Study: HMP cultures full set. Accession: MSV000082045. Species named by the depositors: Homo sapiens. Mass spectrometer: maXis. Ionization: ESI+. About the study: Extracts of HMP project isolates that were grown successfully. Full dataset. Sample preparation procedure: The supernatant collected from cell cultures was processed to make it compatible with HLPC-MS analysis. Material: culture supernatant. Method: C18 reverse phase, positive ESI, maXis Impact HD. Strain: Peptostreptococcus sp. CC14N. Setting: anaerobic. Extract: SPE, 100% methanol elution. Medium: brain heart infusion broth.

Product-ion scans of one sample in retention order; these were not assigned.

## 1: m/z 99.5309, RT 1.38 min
ions = [(79.018, 20), (88.004, 9), (88.024, 100), (90.947, 20), (95.031, 5), (96.009, 13), (97.026, 85)]

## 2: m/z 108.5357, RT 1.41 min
ions = [(86.007, 39), (87.005, 100), (90.944, 7), (96.011, 87), (97.028, 21), (98.013, 11), (104.016, 12), (105.013, 39)]

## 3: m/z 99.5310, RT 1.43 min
ions = [(79.019, 10), (86.021, 9), (88.023, 100), (97.026, 23)]

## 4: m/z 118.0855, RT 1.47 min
ions = [(77.004, 6), (88.023, 8), (113.964, 9), (118.084, 100)]

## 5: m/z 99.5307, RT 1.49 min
ions = [(79.019, 8), (88.023, 100), (90.944, 9), (96.010, 15), (97.026, 18)]

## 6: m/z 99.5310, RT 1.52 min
ions = [(79.017, 21), (83.011, 4), (86.989, 7), (87.004, 10), (88.022, 100), (88.996, 3), (89.025, 7), (90.948, 5), (96.010, 8), (97.029, 51)]

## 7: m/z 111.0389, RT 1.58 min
ions = [(79.020, 15), (86.006, 5), (87.004, 66), (88.023, 89), (90.945, 7), (96.009, 100), (97.028, 73), (98.003, 5), (99.012, 11), (105.014, 9)]

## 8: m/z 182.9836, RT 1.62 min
ions = [(84.960, 19), (90.947, 17), (97.968, 12), (113.961, 13), (131.975, 18), (132.972, 16), (141.957, 39), (148.975, 12), (159.967, 100), (160.972, 13)]

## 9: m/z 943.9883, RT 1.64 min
ions = [(176.070, 11), (446.668, 11), (545.956, 8), (589.789, 11), (686.698, 9), (780.629, 9), (787.582, 9), (795.162, 9), (894.460, 11), (943.984, 100)]

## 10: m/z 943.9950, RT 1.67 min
ions = [(184.070, 5), (299.057, 6), (429.152, 5), (548.759, 6), (568.752, 6), (574.606, 5), (580.745, 6), (858.579, 6), (900.334, 7), (943.991, 100)]

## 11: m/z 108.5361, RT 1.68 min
ions = [(77.997, 13), (86.043, 9), (87.003, 100), (88.026, 8), (95.012, 11), (96.009, 89), (97.028, 11), (98.013, 10), (105.010, 7)]

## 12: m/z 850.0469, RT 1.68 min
ions = [(212.898, 6), (239.103, 6), (243.939, 6), (245.940, 12), (246.921, 14), (248.915, 8), (675.993, 5), (693.994, 10), (807.999, 100), (809.009, 19)]

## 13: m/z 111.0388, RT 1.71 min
ions = [(79.018, 23), (87.004, 79), (88.023, 100), (96.010, 73), (97.028, 50), (99.013, 15), (100.034, 7), (105.013, 11), (106.014, 9), (109.033, 5)]

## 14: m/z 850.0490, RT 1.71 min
ions = [(245.941, 19), (299.929, 9), (315.206, 8), (451.955, 11), (675.978, 13), (695.996, 10), (807.996, 100), (808.129, 8), (809.007, 35), (850.037, 17)]

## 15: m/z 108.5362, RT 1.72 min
ions = [(78.000, 13), (81.998, 9), (86.008, 11), (87.004, 67), (88.024, 8), (90.904, 10), (95.014, 11), (96.009, 100), (97.027, 21), (105.016, 7)]

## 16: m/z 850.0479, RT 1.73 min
ions = [(153.990, 8), (245.937, 36), (246.921, 8), (528.862, 8), (563.965, 9), (655.968, 13), (675.988, 21), (808.001, 100), (809.008, 33), (850.052, 13)]

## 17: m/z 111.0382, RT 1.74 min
ions = [(79.017, 12), (87.005, 67), (88.023, 100), (91.077, 4), (96.008, 56), (97.028, 36), (98.009, 4), (99.012, 6), (99.950, 4), (105.011, 9)]

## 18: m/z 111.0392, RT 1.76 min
ions = [(79.018, 31), (87.004, 25), (88.023, 65), (91.035, 6), (96.009, 100), (97.028, 66), (99.014, 11), (99.950, 6), (105.015, 6), (109.041, 7)]

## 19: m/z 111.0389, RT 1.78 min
ions = [(79.015, 6), (87.004, 72), (87.028, 4), (88.023, 100), (96.008, 74), (97.028, 74), (99.013, 11), (99.952, 3), (100.034, 9), (105.012, 13)]

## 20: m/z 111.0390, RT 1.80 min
ions = [(79.016, 12), (87.003, 46), (88.022, 92), (96.009, 100), (97.006, 4), (97.028, 42), (99.014, 15), (100.033, 8), (105.014, 11), (106.016, 8)]

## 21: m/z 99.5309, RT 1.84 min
ions = [(79.017, 32), (88.023, 100), (88.991, 7), (96.009, 18), (97.030, 29)]

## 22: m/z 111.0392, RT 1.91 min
ions = [(79.018, 40), (86.977, 4), (87.005, 45), (88.023, 100), (89.019, 5), (96.009, 71), (97.027, 56), (99.010, 8), (100.028, 4), (105.013, 11)]

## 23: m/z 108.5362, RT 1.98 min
ions = [(87.004, 100), (95.009, 17), (96.009, 81), (97.009, 5), (99.012, 17), (105.014, 16), (106.955, 7)]

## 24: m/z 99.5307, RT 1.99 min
ions = [(79.019, 19), (82.027, 4), (88.023, 100), (92.950, 8), (97.027, 80)]

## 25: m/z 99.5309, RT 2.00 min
ions = [(78.997, 10), (79.018, 17), (88.024, 73), (97.029, 100)]

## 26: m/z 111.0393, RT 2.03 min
ions = [(77.011, 4), (79.018, 18), (87.004, 79), (88.023, 100), (90.947, 3), (96.009, 70), (97.028, 71), (99.012, 10), (105.015, 21), (109.040, 4)]

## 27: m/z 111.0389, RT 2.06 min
ions = [(79.020, 8), (87.004, 62), (88.023, 76), (88.091, 5), (89.025, 12), (95.977, 5), (96.009, 100), (97.028, 81), (105.016, 12), (108.020, 11)]

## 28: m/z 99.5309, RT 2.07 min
ions = [(79.021, 18), (88.024, 100), (96.004, 15), (97.027, 70)]

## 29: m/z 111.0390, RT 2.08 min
ions = [(79.018, 19), (87.004, 50), (88.023, 100), (89.023, 4), (90.007, 4), (96.009, 60), (97.028, 72), (99.011, 3), (105.013, 15), (109.035, 4)]

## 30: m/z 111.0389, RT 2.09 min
ions = [(79.017, 22), (87.004, 78), (88.023, 100), (89.023, 5), (96.009, 89), (96.997, 4), (97.028, 61), (99.012, 12), (105.015, 18), (108.019, 4)]

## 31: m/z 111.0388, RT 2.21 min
ions = [(77.994, 4), (79.019, 21), (83.048, 4), (87.003, 100), (88.023, 83), (96.009, 97), (97.027, 92), (99.013, 15), (100.031, 4), (105.009, 4)]

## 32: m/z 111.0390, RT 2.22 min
ions = [(77.997, 6), (79.018, 20), (86.037, 7), (87.004, 100), (88.023, 85), (94.031, 5), (96.010, 74), (97.028, 67), (99.014, 5), (99.944, 5)]

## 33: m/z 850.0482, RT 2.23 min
ions = [(212.915, 9), (227.924, 9), (246.926, 8), (262.951, 7), (471.961, 7), (541.960, 8), (675.981, 13), (808.001, 100), (809.004, 11), (850.048, 12)]

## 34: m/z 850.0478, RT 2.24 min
ions = [(173.992, 6), (245.938, 11), (248.922, 13), (544.935, 6), (675.985, 8), (693.996, 7), (807.954, 11), (808.006, 100), (809.015, 13), (850.043, 6)]

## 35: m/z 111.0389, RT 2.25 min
ions = [(79.019, 25), (80.016, 4), (87.004, 62), (88.023, 87), (96.010, 100), (97.028, 59), (99.010, 11), (105.013, 20), (106.017, 5), (111.040, 10)]

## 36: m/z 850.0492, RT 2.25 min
ions = [(243.938, 6), (245.932, 13), (246.917, 7), (247.932, 12), (299.916, 5), (412.950, 5), (675.986, 11), (808.000, 100), (809.007, 17), (850.047, 8)]

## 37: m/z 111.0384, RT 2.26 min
ions = [(76.014, 5), (78.002, 11), (79.018, 32), (87.004, 85), (88.023, 100), (96.010, 79), (97.028, 50), (98.029, 7), (99.013, 8), (105.014, 13)]

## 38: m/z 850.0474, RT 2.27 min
ions = [(131.037, 7), (175.987, 6), (245.937, 19), (246.921, 7), (265.953, 8), (583.966, 7), (675.970, 7), (713.293, 7), (807.997, 100), (809.006, 42)]

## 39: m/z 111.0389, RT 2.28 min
ions = [(77.996, 7), (79.018, 19), (87.005, 100), (88.006, 7), (88.023, 44), (89.025, 7), (96.010, 81), (96.049, 9), (97.028, 27), (105.014, 27)]

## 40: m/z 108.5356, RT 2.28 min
ions = [(81.054, 13), (81.072, 14), (86.006, 12), (87.005, 90), (95.013, 12), (96.011, 100), (97.026, 14), (98.020, 16), (105.019, 11), (107.014, 17)]

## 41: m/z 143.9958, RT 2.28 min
ions = [(84.959, 100), (88.023, 57), (97.028, 11), (102.011, 8), (102.971, 25), (104.008, 19), (111.040, 27), (119.000, 12), (122.016, 13), (143.996, 12)]

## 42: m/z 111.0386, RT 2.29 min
ions = [(79.020, 19), (87.004, 100), (88.023, 65), (96.010, 86), (97.030, 9), (97.048, 11), (99.008, 12), (105.012, 19), (106.013, 9), (109.037, 11)]

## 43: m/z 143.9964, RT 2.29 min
ions = [(80.989, 15), (84.960, 45), (88.023, 100), (97.029, 54), (102.969, 29), (109.036, 13), (111.033, 16), (121.969, 14), (122.023, 11), (143.999, 20)]

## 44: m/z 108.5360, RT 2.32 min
ions = [(82.994, 13), (86.007, 24), (87.004, 100), (88.018, 11), (91.947, 10), (95.011, 8), (96.008, 81), (97.013, 6), (97.026, 5), (106.033, 8)]

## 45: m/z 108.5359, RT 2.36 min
ions = [(86.008, 18), (87.004, 100), (88.024, 10), (96.010, 77), (105.014, 15), (105.085, 8), (106.032, 9)]

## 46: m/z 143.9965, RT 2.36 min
ions = [(79.019, 60), (84.959, 27), (87.998, 17), (88.023, 100), (89.025, 21), (97.029, 65), (100.031, 40), (102.036, 33), (102.969, 32), (111.040, 46)]

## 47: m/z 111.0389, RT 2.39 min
ions = [(78.998, 7), (79.017, 7), (87.003, 100), (88.023, 75), (96.009, 79), (97.026, 31), (99.014, 35), (99.940, 4), (105.014, 8), (108.914, 5)]

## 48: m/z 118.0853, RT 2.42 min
ions = [(117.925, 5), (118.085, 100), (118.123, 11)]

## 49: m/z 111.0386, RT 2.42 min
ions = [(79.019, 17), (83.051, 8), (87.005, 100), (88.004, 8), (88.022, 40), (96.010, 45), (97.028, 21), (99.009, 6), (100.033, 11), (105.016, 16)]

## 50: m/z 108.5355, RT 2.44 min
ions = [(86.007, 8), (87.005, 91), (87.024, 13), (90.903, 11), (90.945, 8), (95.011, 23), (96.009, 100), (104.012, 10), (105.014, 9)]

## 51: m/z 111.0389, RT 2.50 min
ions = [(79.016, 39), (87.003, 85), (88.023, 28), (90.946, 6), (95.979, 8), (96.009, 100), (97.012, 7), (97.028, 19), (99.012, 12), (99.947, 10)]

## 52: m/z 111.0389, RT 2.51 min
ions = [(79.015, 10), (87.004, 55), (87.084, 8), (88.023, 90), (90.946, 16), (96.009, 87), (97.009, 18), (97.028, 100), (99.013, 12), (105.013, 28)]

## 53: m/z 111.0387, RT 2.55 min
ions = [(79.016, 12), (87.004, 100), (88.023, 84), (88.116, 9), (94.011, 10), (96.010, 70), (97.027, 56), (98.029, 13), (99.009, 25), (105.015, 20)]

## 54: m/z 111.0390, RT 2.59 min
ions = [(79.018, 26), (87.004, 45), (88.023, 15), (96.010, 100), (97.026, 31), (105.014, 14), (108.014, 6)]

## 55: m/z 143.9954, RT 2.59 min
ions = [(79.018, 30), (84.960, 23), (88.022, 86), (97.028, 100), (100.028, 14), (109.038, 14), (111.038, 77), (120.045, 34), (122.017, 33), (143.995, 23)]

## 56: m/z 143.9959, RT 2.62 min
ions = [(79.018, 47), (84.960, 30), (88.023, 100), (90.017, 10), (91.026, 11), (97.028, 53), (100.032, 24), (102.030, 11), (111.039, 59), (120.020, 18)]

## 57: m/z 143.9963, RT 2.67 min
ions = [(79.017, 11), (84.959, 23), (88.021, 100), (97.027, 56), (100.031, 19), (102.033, 14), (111.038, 30), (120.045, 11), (121.971, 12), (122.015, 15)]

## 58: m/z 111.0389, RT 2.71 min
ions = [(78.003, 6), (79.021, 16), (87.004, 73), (88.023, 48), (90.948, 5), (96.009, 100), (97.028, 21), (105.015, 6), (108.014, 6)]

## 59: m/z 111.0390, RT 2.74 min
ions = [(79.020, 9), (87.004, 100), (87.999, 9), (88.024, 28), (89.955, 9), (90.949, 9), (96.010, 75), (97.028, 52), (99.013, 23), (100.031, 9)]

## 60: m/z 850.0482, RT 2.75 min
ions = [(227.927, 5), (245.936, 16), (343.052, 4), (365.141, 4), (431.947, 6), (675.941, 5), (703.803, 4), (807.998, 100), (808.998, 9), (850.044, 12)]

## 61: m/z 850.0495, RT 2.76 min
ions = [(182.970, 7), (225.934, 6), (245.935, 16), (246.921, 11), (442.778, 4), (675.985, 9), (807.999, 100), (808.999, 21), (809.996, 5), (850.037, 12)]

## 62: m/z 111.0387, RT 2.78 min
ions = [(87.003, 65), (88.025, 35), (96.008, 100), (97.009, 15), (97.028, 56), (99.018, 15), (99.946, 10), (105.013, 12)]

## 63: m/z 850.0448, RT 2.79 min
ions = [(175.990, 6), (200.152, 4), (245.938, 13), (411.934, 5), (451.958, 4), (543.948, 4), (675.953, 4), (808.002, 100), (809.009, 19), (850.054, 10)]

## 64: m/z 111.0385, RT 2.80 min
ions = [(77.998, 6), (79.016, 10), (87.004, 98), (88.023, 95), (96.007, 100), (96.963, 8), (97.027, 58), (99.015, 7), (105.015, 33), (106.034, 25)]

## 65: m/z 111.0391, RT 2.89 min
ions = [(77.999, 17), (79.016, 14), (87.004, 100), (88.022, 84), (96.009, 78), (97.028, 76), (100.030, 7), (105.014, 16), (108.021, 5), (109.039, 12)]

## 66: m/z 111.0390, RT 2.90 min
ions = [(79.017, 15), (87.003, 100), (88.023, 65), (89.039, 5), (96.009, 60), (97.028, 49), (99.012, 19), (105.016, 19), (106.035, 6), (109.035, 6)]

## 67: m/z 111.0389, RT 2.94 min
ions = [(79.018, 9), (87.003, 77), (88.022, 69), (91.023, 9), (94.049, 9), (96.009, 100), (97.003, 8), (97.029, 39), (99.017, 11), (106.021, 12)]

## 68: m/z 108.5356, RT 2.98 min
ions = [(77.996, 14), (87.005, 26), (95.011, 13), (96.008, 100)]

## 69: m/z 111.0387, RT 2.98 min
ions = [(87.005, 100), (88.024, 29), (90.946, 9), (96.009, 33), (97.027, 26), (105.012, 7)]

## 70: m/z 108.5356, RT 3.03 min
ions = [(86.009, 31), (87.004, 70), (95.016, 40), (96.010, 100), (105.015, 25)]

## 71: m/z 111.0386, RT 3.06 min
ions = [(77.997, 15), (79.019, 25), (87.004, 96), (88.009, 8), (88.023, 29), (94.028, 5), (96.010, 100), (97.027, 35), (99.013, 4), (105.012, 17)]

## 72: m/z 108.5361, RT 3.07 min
ions = [(77.997, 13), (81.033, 7), (86.004, 17), (87.002, 57), (95.010, 26), (96.008, 100), (97.023, 9), (105.013, 25)]

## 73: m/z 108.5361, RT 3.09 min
ions = [(77.999, 28), (86.009, 16), (87.005, 74), (95.010, 22), (96.010, 100), (98.012, 11), (99.013, 12), (100.941, 12), (105.016, 25), (107.018, 17)]

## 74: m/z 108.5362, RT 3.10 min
ions = [(86.007, 45), (87.005, 63), (90.947, 13), (95.010, 9), (95.108, 8), (96.009, 100), (98.013, 10), (99.013, 9), (99.034, 8), (104.015, 7)]

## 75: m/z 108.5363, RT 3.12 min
ions = [(86.004, 15), (87.005, 100), (96.007, 61), (105.016, 13)]

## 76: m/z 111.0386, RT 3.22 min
ions = [(79.016, 15), (87.003, 93), (88.022, 39), (95.971, 14), (96.008, 100), (97.031, 25), (99.014, 24), (105.015, 10), (107.954, 13), (109.036, 14)]

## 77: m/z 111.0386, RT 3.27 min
ions = [(79.010, 32), (87.003, 100), (88.023, 36), (95.959, 15), (96.009, 92), (99.017, 21), (99.926, 11), (100.009, 18), (108.018, 13), (108.958, 14)]

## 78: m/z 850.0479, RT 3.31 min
ions = [(227.927, 9), (246.919, 11), (584.988, 7), (675.960, 7), (676.982, 9), (693.993, 7), (807.928, 12), (808.001, 100), (809.006, 14), (850.046, 14)]

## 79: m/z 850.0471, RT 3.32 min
ions = [(175.986, 7), (243.946, 8), (245.930, 15), (269.165, 7), (359.942, 7), (675.980, 8), (807.999, 100), (808.091, 8), (809.004, 17), (810.016, 11)]

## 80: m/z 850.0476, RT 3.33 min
ions = [(172.998, 10), (246.914, 11), (248.910, 9), (543.964, 14), (675.988, 14), (693.983, 24), (807.999, 100), (809.004, 27), (810.008, 18), (850.048, 18)]

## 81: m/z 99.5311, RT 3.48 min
ions = [(79.017, 30), (87.006, 14), (88.023, 100), (96.006, 13), (97.029, 47)]

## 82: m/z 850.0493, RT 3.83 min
ions = [(153.066, 4), (248.922, 4), (297.930, 4), (563.977, 9), (583.972, 11), (675.983, 15), (808.003, 100), (809.010, 20), (810.002, 9), (850.052, 16)]

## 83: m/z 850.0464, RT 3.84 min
ions = [(190.996, 4), (245.937, 7), (391.940, 4), (655.995, 5), (675.986, 13), (696.003, 4), (807.831, 5), (808.004, 100), (808.992, 16), (850.058, 8)]

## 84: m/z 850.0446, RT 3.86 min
ions = [(175.985, 10), (228.922, 9), (245.928, 9), (246.920, 9), (563.974, 10), (583.973, 9), (675.976, 18), (808.005, 100), (808.998, 13), (850.042, 13)]

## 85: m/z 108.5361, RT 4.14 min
ions = [(87.004, 100), (87.061, 12), (95.011, 14), (96.009, 43), (96.998, 16), (104.037, 18), (107.021, 35)]

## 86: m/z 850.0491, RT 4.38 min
ions = [(154.974, 8), (175.988, 18), (245.935, 25), (246.915, 9), (248.912, 8), (254.987, 7), (320.920, 8), (675.990, 14), (808.004, 100), (808.998, 31)]

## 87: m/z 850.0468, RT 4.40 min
ions = [(228.925, 6), (246.924, 10), (300.935, 5), (394.784, 6), (675.980, 14), (775.043, 5), (803.899, 5), (808.001, 100), (808.994, 22), (850.045, 14)]

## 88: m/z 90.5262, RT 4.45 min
ions = [(79.018, 46), (87.002, 10), (88.023, 100), (88.093, 9)]

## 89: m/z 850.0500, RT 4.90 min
ions = [(175.984, 8), (236.963, 6), (245.943, 9), (266.913, 7), (299.923, 8), (540.747, 6), (807.996, 100), (808.952, 9), (809.009, 11), (850.044, 12)]

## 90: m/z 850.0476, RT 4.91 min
ions = [(215.969, 9), (245.938, 16), (246.919, 10), (247.931, 18), (359.943, 10), (543.967, 17), (675.980, 19), (808.000, 100), (809.021, 23), (850.054, 11)]

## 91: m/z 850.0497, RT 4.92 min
ions = [(245.933, 16), (246.012, 7), (431.941, 9), (471.956, 8), (675.974, 8), (676.986, 9), (695.980, 10), (808.003, 100), (809.006, 30), (850.054, 9)]

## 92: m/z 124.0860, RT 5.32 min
ions = [(84.960, 23), (88.023, 15), (122.018, 13), (124.085, 100)]

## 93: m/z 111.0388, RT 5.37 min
ions = [(79.017, 39), (87.004, 58), (88.004, 10), (88.024, 68), (96.010, 80), (97.009, 43), (97.029, 100), (105.012, 7), (106.013, 16), (107.010, 21)]

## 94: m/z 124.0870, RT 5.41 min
ions = [(90.018, 10), (102.968, 8), (109.150, 4), (120.976, 11), (124.084, 100)]

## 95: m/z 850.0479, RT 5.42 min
ions = [(245.937, 15), (246.920, 12), (247.932, 5), (396.163, 5), (498.936, 5), (675.939, 5), (675.987, 11), (808.000, 100), (809.007, 15), (850.045, 19)]

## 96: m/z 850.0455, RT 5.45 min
ions = [(175.991, 12), (245.934, 19), (246.923, 12), (248.914, 7), (370.024, 7), (563.998, 8), (675.990, 13), (807.917, 7), (808.003, 100), (809.010, 16)]

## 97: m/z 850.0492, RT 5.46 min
ions = [(183.955, 7), (245.925, 9), (471.983, 8), (644.774, 9), (676.000, 8), (695.991, 8), (807.994, 100), (808.974, 8), (809.027, 16), (850.044, 11)]

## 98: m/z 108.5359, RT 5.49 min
ions = [(87.003, 100), (95.017, 14), (96.004, 14), (105.011, 10)]

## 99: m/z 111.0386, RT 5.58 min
ions = [(87.004, 42), (88.023, 100), (96.010, 75), (97.010, 35), (97.026, 25), (98.007, 11), (99.010, 11), (100.011, 15), (106.015, 33), (108.019, 16)]

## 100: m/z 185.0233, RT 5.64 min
ions = [(76.933, 13), (84.960, 100), (111.077, 13), (112.998, 12), (119.991, 16), (126.056, 12), (143.959, 12), (161.980, 26), (162.008, 81), (181.951, 12)]

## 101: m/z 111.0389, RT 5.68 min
ions = [(79.021, 42), (87.005, 69), (88.024, 100), (96.009, 28), (97.010, 46), (97.028, 98), (98.007, 13), (99.013, 9), (106.014, 41), (107.009, 9)]

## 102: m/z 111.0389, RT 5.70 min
ions = [(79.015, 14), (87.003, 92), (88.006, 20), (88.024, 99), (96.008, 100), (97.009, 49), (97.027, 58), (100.013, 24), (105.014, 17), (106.013, 17)]

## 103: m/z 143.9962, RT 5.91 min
ions = [(79.016, 36), (84.961, 36), (85.063, 17), (88.021, 78), (90.018, 20), (97.027, 97), (100.011, 12), (100.029, 17), (109.037, 21), (111.040, 100)]

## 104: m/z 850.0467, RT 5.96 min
ions = [(234.964, 15), (246.923, 15), (319.932, 21), (431.949, 19), (563.965, 14), (655.965, 19), (675.978, 26), (807.997, 100), (809.001, 22), (850.054, 20)]

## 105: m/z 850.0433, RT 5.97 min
ions = [(183.957, 12), (245.937, 15), (336.039, 5), (563.963, 8), (586.812, 6), (675.968, 11), (680.082, 5), (808.002, 100), (809.007, 19), (850.054, 8)]

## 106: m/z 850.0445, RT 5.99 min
ions = [(167.940, 6), (245.938, 12), (543.952, 6), (655.971, 6), (675.981, 14), (693.978, 5), (708.412, 5), (808.004, 100), (809.000, 20), (810.006, 6)]

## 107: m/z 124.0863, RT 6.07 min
ions = [(79.017, 10), (82.025, 15), (88.024, 19), (90.022, 8), (97.028, 15), (100.032, 38), (109.037, 19), (113.035, 8), (124.085, 100)]

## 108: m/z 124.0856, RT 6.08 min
ions = [(86.086, 4), (88.022, 16), (90.019, 15), (91.027, 4), (97.026, 4), (98.022, 4), (99.026, 5), (101.027, 4), (116.974, 6), (124.087, 100)]

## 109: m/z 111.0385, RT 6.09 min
ions = [(87.005, 57), (88.006, 20), (96.009, 100), (97.011, 24), (97.031, 26), (98.009, 22), (99.011, 38), (100.010, 14), (106.018, 23), (107.010, 23)]

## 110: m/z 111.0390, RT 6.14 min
ions = [(77.998, 10), (79.015, 12), (87.006, 26), (88.005, 23), (88.022, 25), (88.095, 11), (96.009, 100), (97.014, 13), (100.008, 12), (106.014, 12)]

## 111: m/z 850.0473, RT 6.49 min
ions = [(184.891, 8), (193.994, 6), (245.933, 22), (291.899, 7), (563.963, 8), (583.974, 12), (677.126, 8), (808.000, 100), (808.462, 7), (808.998, 19)]

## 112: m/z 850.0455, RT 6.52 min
ions = [(140.069, 8), (194.017, 8), (215.999, 7), (563.979, 7), (655.972, 7), (675.972, 14), (805.557, 7), (808.000, 100), (808.986, 15), (850.055, 11)]

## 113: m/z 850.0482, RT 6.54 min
ions = [(169.952, 6), (245.934, 7), (248.918, 13), (523.971, 6), (675.983, 10), (807.927, 13), (808.000, 100), (808.965, 12), (809.010, 13), (850.036, 22)]

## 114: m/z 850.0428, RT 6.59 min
ions = [(228.915, 7), (245.938, 7), (247.929, 8), (266.931, 9), (388.977, 9), (564.000, 11), (675.987, 16), (807.995, 100), (809.012, 20), (809.099, 8)]

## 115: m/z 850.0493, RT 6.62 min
ions = [(88.020, 5), (183.975, 5), (245.937, 10), (246.923, 9), (299.923, 8), (339.962, 5), (563.975, 13), (675.980, 6), (808.002, 100), (809.001, 14)]

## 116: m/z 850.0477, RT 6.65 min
ions = [(245.939, 31), (246.921, 12), (315.948, 7), (440.984, 7), (543.926, 8), (563.970, 7), (675.983, 13), (808.006, 100), (809.010, 13), (850.056, 15)]

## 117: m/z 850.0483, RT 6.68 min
ions = [(248.915, 8), (268.913, 7), (298.070, 6), (319.930, 6), (460.028, 8), (487.686, 8), (537.148, 7), (675.974, 15), (808.003, 100), (808.998, 15)]

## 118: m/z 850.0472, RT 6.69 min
ions = [(215.969, 8), (245.939, 16), (361.945, 7), (583.974, 11), (655.973, 11), (675.979, 15), (676.976, 9), (808.003, 100), (808.955, 10), (809.003, 25)]
